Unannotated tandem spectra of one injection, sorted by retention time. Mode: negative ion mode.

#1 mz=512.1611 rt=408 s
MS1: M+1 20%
87.0078 <42> / 115.0435 <8> / 115.0526 <25> / 126.0497 <8> / 131.0311 <8> / 142.0443 <8>
143.0340 <17> / 145.0679 <42> / 152.9922 <8> / 154.0594 <8> / 168.0672 <17> / 184.1097 <8>
239.1467 <8> / 242.1417 <17> / 283.1432 <17> / 290.0893 <100> / 313.1336 <17> / 313.1535 <17>
335.0649 <17> / 354.2019 <8> / 398.2008 <17> / 410.1896 <8> / 410.2124 <8> / 428.2154 <97>
442.2211 <8> / 454.2243 <8> / 472.2358 <55> / 512.1642 <54>

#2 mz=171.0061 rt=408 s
78.9576 <100>

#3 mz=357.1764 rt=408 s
59.0126 <50> / 74.0242 <100> / 82.0285 <50> / 87.0078 <50> / 127.0487 <50> / 141.0663 <50>
195.1081 <50> / 238.1178 <100> / 251.1515 <50> / 269.1667 <100> / 273.9854 <50> / 313.1485 <100>

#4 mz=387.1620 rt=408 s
59.0136 <50> / 78.9601 <100> / 88.0358 <50> / 127.0598 <100> / 128.0389 <50> / 145.0611 <100>
176.0343 <50> / 180.1050 <100> / 184.0715 <50> / 201.1005 <100> / 267.1028 <50> / 269.1552 <50>
313.1535 <100> / 343.0909 <50> / 343.1378 <50> / 345.1815 <50>

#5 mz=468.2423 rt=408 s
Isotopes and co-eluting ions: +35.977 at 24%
134.0431 <33> / 184.0334 <33> / 201.0905 <33> / 211.1073 <67> / 344.0859 <33> / 383.1071 <67>
394.2430 <100> / 438.2292 <33>

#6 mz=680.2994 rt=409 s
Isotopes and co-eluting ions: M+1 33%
59.0136 <4> / 290.0821 <4> / 370.1681 <7> / 414.1834 <4> / 414.2005 <4> / 555.9668 <2>
555.9999 <7> / 636.2719 <11> / 636.3003 <2> / 637.2647 <2> / 673.2078 <4> / 673.2297 <4>
673.3172 <2> / 673.3500 <2> / 680.2955 <100>

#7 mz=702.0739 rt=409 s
328.0417 <25> / 370.1654 <25> / 414.1920 <25> / 436.1813 <50> / 544.1132 <25> / 582.3098 <25>
636.2719 <75> / 673.2443 <25> / 680.2955 <100> / 681.3112 <25> / 684.3660 <25> / 686.0911 <50>

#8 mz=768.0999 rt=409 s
134.0480 <6> / 458.9893 <19> / 547.2775 <6> / 573.0159 <31> / 573.0697 <6> / 648.0936 <12>
672.0927 <19> / 680.2882 <12> / 680.3029 <6> / 686.1022 <31> / 686.1279 <12> / 702.0235 <12>
702.0533 <6> / 702.0793 <6> / 702.3661 <6> / 707.9892 <6> / 708.0117 <6> / 708.0677 <100>
709.0701 <12> / 709.1038 <6> / 738.3338 <12> / 738.3605 <19> / 750.3481 <12>

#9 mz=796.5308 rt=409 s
134.0463 <4> / 438.2939 <4> / 573.0327 <4> / 686.1132 <4> / 708.0640 <9> / 708.0977 <9>
711.3244 <4> / 752.4974 <22> / 768.3411 <9> / 768.3761 <22> / 768.4073 <13> / 796.5211 <100>

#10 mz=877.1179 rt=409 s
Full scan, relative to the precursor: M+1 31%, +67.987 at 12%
686.0837 <4> / 722.0489 <4> / 735.0577 <4> / 752.5128 <9> / 757.0255 <4> / 757.0681 <4>
768.3605 <9> / 796.5211 <21> / 796.5608 <4> / 797.4256 <4> / 797.5089 <9> / 797.5367 <4>
877.1180 <100>

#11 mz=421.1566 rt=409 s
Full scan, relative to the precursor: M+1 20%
59.0158 <61> / 70.0261 <15> / 83.0138 <15> / 85.0386 <30> / 85.0438 <15> / 89.0260 <30>
96.0109 <45> / 100.0381 <61> / 101.0229 <45> / 101.0300 <15> / 113.0343 <15> / 114.0209 <61>
119.0229 <15> / 119.0337 <61> / 142.0458 <15> / 148.0309 <15> / 154.0610 <15> / 156.0803 <15>
182.0581 <83> / 200.0715 <100> / 220.0815 <15> / 230.9948 <15> / 371.1337 <15>

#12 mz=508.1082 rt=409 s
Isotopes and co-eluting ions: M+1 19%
78.9601 <5> / 96.9674 <16> / 100.0438 <5> / 114.0194 <11> / 154.0523 <5> / 182.0543 <11>
200.0635 <5> / 223.0033 <5> / 241.0146 <11> / 346.0511 <100> / 353.0390 <5> / 373.0554 <5>
388.0512 <5> / 418.0785 <5> / 421.1468 <5> / 448.0788 <27> / 472.0798 <5> / 478.1748 <5>
508.1079 <44>

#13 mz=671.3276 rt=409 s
100.0424 <25> / 119.0398 <50> / 160.0622 <25> / 200.0615 <25> / 210.9970 <25> / 252.1656 <50>
252.1723 <50> / 304.0329 <25> / 321.1306 <50> / 346.0590 <75> / 406.2403 <100> / 450.2259 <100>
508.0984 <50> / 627.3535 <75> / 627.3746 <25> / 669.2321 <50>

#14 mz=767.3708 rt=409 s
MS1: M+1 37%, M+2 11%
184.1077 <2> / 252.1700 <2> / 313.1508 <2> / 406.2318 <3> / 406.2516 <2> / 426.7189 <2>
450.2199 <2> / 508.1079 <3> / 537.2744 <2> / 573.0121 <3> / 599.2765 <2> / 632.9972 <2>
671.3020 <5> / 671.3239 <10> / 672.1250 <2> / 672.3400 <2> / 686.0797 <3> / 708.0710 <9>
737.3181 <2> / 737.3524 <5> / 749.3318 <2> / 764.9557 <6> / 767.3711 <100>

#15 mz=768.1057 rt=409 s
458.9649 <12> / 458.9920 <35> / 573.0222 <47> / 573.0491 <12> / 671.3020 <24> / 672.1068 <24>
686.0649 <24> / 686.1017 <59> / 687.0737 <24> / 707.9813 <12> / 708.0673 <100> / 709.0585 <12>
709.1034 <12>

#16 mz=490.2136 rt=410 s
59.0104 <5> / 96.0109 <39> / 100.0381 <5> / 119.0275 <9> / 152.0688 <5> / 153.0703 <9>
172.1096 <100> / 173.0991 <5> / 179.0429 <37> / 182.0524 <9> / 197.0540 <9> / 202.0679 <18>
253.0902 <9> / 267.0981 <5> / 269.1273 <14> / 299.0894 <78> / 352.1551 <14> / 370.1733 <23>
371.1120 <5> / 386.1685 <5> / 472.1866 <5> / 472.2050 <14> / 490.2082 <14>

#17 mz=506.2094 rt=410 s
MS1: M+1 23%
88.0397 <6> / 96.0054 <3> / 113.0328 <6> / 127.0502 <6> / 141.0712 <3> / 145.0661 <11>
153.0581 <3> / 172.1115 <9> / 179.0485 <6> / 196.0808 <6> / 198.0869 <6> / 225.0538 <38>
242.0803 <11> / 259.1029 <11> / 269.0720 <9> / 269.0858 <9> / 285.1254 <14> / 286.0990 <6>
299.0894 <9> / 299.1331 <6> / 325.1036 <6> / 342.1362 <100> / 343.1480 <9> / 370.1598 <6>
372.1359 <6> / 386.1658 <58> / 405.1620 <6> / 416.1615 <3> / 416.1787 <3> / 421.1382 <3>
445.1776 <6> / 462.1795 <42> / 462.2308 <6> / 489.1759 <6> / 490.2238 <6> / 506.2125 <78>

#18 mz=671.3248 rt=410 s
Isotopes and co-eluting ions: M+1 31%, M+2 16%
100.0381 <3> / 101.0215 <3> / 119.0306 <3> / 145.0576 <3> / 160.0622 <3> / 185.0526 <3>
189.0943 <3> / 220.0753 <3> / 225.0454 <3> / 242.0694 <3> / 252.1656 <3> / 259.1075 <3>
342.1232 <7> / 342.1440 <14> / 343.1402 <3> / 372.1522 <3> / 386.1685 <14> / 406.2289 <10>
406.2516 <7> / 450.2229 <7> / 450.2468 <17> / 462.1462 <3> / 462.1855 <7> / 506.1840 <3>
506.2093 <14> / 565.2921 <3> / 586.2867 <3> / 627.3359 <3> / 627.3817 <3> / 671.3275 <100>

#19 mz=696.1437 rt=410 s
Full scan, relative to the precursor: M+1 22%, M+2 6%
78.9576 <1> / 346.0564 <2> / 367.0843 <1> / 408.0066 <2> / 429.0442 <4> / 540.0595 <1>
664.1201 <9> / 665.1235 <1> / 671.3020 <1> / 671.3384 <1> / 693.9341 <1> / 696.1456 <100>

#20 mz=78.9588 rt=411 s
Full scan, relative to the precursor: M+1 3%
62.9613 <21> / 78.9626 <100>

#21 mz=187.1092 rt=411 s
114.0540 <100>

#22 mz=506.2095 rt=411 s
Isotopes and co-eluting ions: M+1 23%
74.0218 <8> / 88.0397 <8> / 113.0314 <5> / 118.0470 <10> / 127.0519 <5> / 145.0577 <13>
154.0106 <5> / 171.0422 <28> / 185.0470 <5> / 196.0711 <19> / 208.0723 <5> / 214.0719 <5>
225.0455 <34> / 242.0717 <39> / 254.0681 <5> / 259.1053 <15> / 267.1074 <8> / 269.0791 <8>
271.1043 <8> / 285.1232 <10> / 286.0968 <5> / 303.1273 <5> / 315.1234 <10> / 315.1409 <10>
316.1070 <8> / 325.1038 <5> / 325.1190 <8> / 342.1442 <100> / 343.1352 <5> / 369.1388 <10>
386.1660 <75> / 405.1707 <8> / 444.1674 <8> / 462.1828 <36> / 489.1855 <10> / 506.2033 <96>

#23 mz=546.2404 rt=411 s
100.0410 <11> / 101.0216 <5> / 119.0338 <16> / 128.0326 <5> / 145.0662 <11> / 153.0964 <5>
160.0587 <5> / 210.0878 <5> / 225.0434 <21> / 225.0624 <5> / 242.0739 <11> / 259.1008 <5>
281.1558 <11> / 285.1208 <5> / 286.0992 <11> / 286.1111 <5> / 300.1232 <5> / 302.1080 <5>
325.0988 <5> / 325.1469 <11> / 342.1234 <27> / 373.0448 <5> / 386.1494 <21> / 386.1660 <21>
387.1469 <5> / 398.2007 <5> / 426.0229 <5> / 431.1659 <5> / 431.1834 <5> / 462.1737 <11>
462.1949 <5> / 488.2039 <5> / 506.2002 <27> / 546.2426 <100>

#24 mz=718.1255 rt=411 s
309.9590 <1> / 317.0495 <1> / 469.0229 <1> / 664.0952 <4> / 664.1242 <10> / 664.1568 <3>
686.0911 <17> / 686.3599 <1> / 686.3967 <3> / 715.8662 <1> / 718.1275 <100>

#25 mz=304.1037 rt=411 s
71.0114 <50> / 72.0143 <50> / 89.0393 <50> / 110.9777 <50> / 115.0013 <100> / 115.0511 <50>
117.0081 <50> / 127.0487 <100> / 136.0401 <50> / 182.0412 <100> / 182.0525 <50> / 202.1160 <50>
213.9835 <50>

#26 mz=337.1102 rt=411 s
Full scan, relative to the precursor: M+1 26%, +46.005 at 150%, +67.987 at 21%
59.0180 <27> / 61.9906 <27> / 72.0083 <14> / 78.9602 <14> / 88.0384 <27> / 96.9605 <14>
114.0525 <27> / 132.0350 <27> / 137.0334 <14> / 146.0426 <14> / 154.0594 <41> / 182.0450 <100>
221.0520 <14>

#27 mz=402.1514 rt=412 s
78.9602 <40> / 88.0410 <20> / 110.0692 <20> / 142.0459 <20> / 145.0983 <20> / 154.0611 <80>
162.0774 <40> / 162.0899 <20> / 163.0933 <20> / 182.0374 <60> / 182.0525 <20> / 206.0705 <80>
206.0826 <20> / 225.0982 <100> / 241.1304 <20>

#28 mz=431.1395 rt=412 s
96.0096 <33> / 114.0120 <33> / 131.0391 <33> / 145.0899 <33> / 154.0594 <67> / 196.0809 <33>
214.0369 <33> / 225.0919 <33> / 239.0685 <33> / 311.1005 <100> / 358.1531 <33> / 373.0719 <67>

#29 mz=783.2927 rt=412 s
437.0828 <50> / 515.2375 <100> / 515.2534 <50> / 633.3088 <50> / 686.0948 <50>

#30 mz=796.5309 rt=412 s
225.0413 <9> / 387.0833 <9> / 752.4589 <9> / 752.4897 <18> / 783.2877 <18> / 783.3309 <9>
783.3820 <18> / 784.1766 <9> / 796.5291 <100>

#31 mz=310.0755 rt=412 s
46.9964 <4> / 59.0083 <4> / 61.9862 <9> / 67.0334 <9> / 72.0119 <4> / 81.0464 <4>
88.0424 <9> / 93.0424 <9> / 93.0479 <4> / 110.0722 <22> / 124.0386 <4> / 127.0472 <4>
128.0358 <9> / 132.0270 <4> / 137.0384 <13> / 154.0629 <100> / 155.0639 <22> / 163.0951 <13>
163.1059 <4> / 181.1002 <4> / 225.0983 <64> / 256.1060 <4>

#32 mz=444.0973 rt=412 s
59.0147 <25> / 88.0345 <12> / 154.0629 <12> / 173.0974 <25> / 176.0363 <12> / 179.0863 <12>
182.0431 <100> / 215.1464 <12> / 223.0727 <12> / 225.1025 <25> / 239.0621 <38> / 240.1278 <12>
301.1588 <12> / 356.1908 <12> / 409.2141 <50>

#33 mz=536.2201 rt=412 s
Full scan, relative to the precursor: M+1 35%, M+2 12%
61.9895 <21> / 154.0647 <7> / 175.0644 <7> / 211.0400 <14> / 228.0637 <21> / 239.0577 <7>
245.0827 <7> / 253.0971 <7> / 255.0457 <7> / 255.0704 <7> / 258.0435 <7> / 272.0886 <14>
311.0956 <7> / 315.1310 <7> / 316.1221 <7> / 327.9910 <7> / 328.1182 <35> / 328.1411 <14>
359.0500 <14> / 372.0116 <7> / 372.1200 <7> / 372.1417 <28> / 373.1453 <7> / 381.0665 <7>
388.1402 <7> / 399.1491 <7> / 416.1648 <14> / 430.1513 <14> / 446.1836 <7> / 448.1625 <28>
474.1555 <7> / 474.1800 <7> / 492.1893 <47> / 492.2112 <28> / 493.1843 <14> / 536.2137 <100>

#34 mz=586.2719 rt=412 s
160.0570 <5> / 211.1074 <5> / 225.0962 <5> / 328.1259 <19> / 365.1703 <9> / 387.0807 <5>
448.1536 <5> / 492.1800 <5> / 536.2104 <5> / 586.2805 <100>

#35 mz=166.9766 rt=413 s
60.9913 <8> / 67.0322 <16> / 78.9564 <33> / 80.0439 <8> / 81.0439 <8> / 86.9895 <8>
93.0479 <100> / 109.0368 <8> / 110.0752 <16> / 120.9408 <16> / 120.9485 <8> / 137.0334 <16>
148.9608 <8>

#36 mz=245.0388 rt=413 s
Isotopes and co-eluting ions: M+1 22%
59.0147 <33> / 61.9884 <100> / 116.0692 <33> / 138.9382 <33> / 202.0262 <33>

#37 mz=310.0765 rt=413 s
61.9884 <15> / 67.0265 <5> / 72.9906 <5> / 87.0550 <5> / 88.0384 <20> / 88.0437 <5>
93.0424 <10> / 109.0383 <5> / 110.0707 <100> / 127.0488 <5> / 128.0326 <5> / 133.0137 <5>
133.0299 <5> / 137.0400 <10> / 154.0629 <95> / 155.0587 <15> / 163.1023 <20> / 164.0800 <5>
181.1116 <15> / 225.0962 <52> / 256.1105 <5>

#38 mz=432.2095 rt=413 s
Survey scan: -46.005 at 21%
59.0147 <25> / 115.0466 <25> / 145.0595 <25> / 182.0374 <25> / 239.0642 <25> / 272.1651 <25>
338.1819 <25> / 358.1718 <100> / 358.1905 <25> / 370.1574 <25> / 372.1851 <25> / 375.0314 <25>
388.1789 <100>

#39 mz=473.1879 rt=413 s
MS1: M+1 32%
78.9602 <3> / 110.0693 <7> / 145.0595 <3> / 154.0612 <22> / 163.0933 <3> / 225.1025 <100>
243.1464 <3> / 405.1652 <10> / 412.1300 <3> / 413.0176 <3> / 413.1318 <3> / 429.2163 <3>
429.2338 <3> / 443.2619 <3> / 455.1562 <3>

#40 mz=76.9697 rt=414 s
59.9673 <100>

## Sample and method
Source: Homo sapiens
Instrument: ABI Sciex 6600 TripleTOF
Genotype: circLARP2 knockout
Strain: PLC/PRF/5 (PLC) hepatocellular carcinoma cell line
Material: Cultured cells
Sample: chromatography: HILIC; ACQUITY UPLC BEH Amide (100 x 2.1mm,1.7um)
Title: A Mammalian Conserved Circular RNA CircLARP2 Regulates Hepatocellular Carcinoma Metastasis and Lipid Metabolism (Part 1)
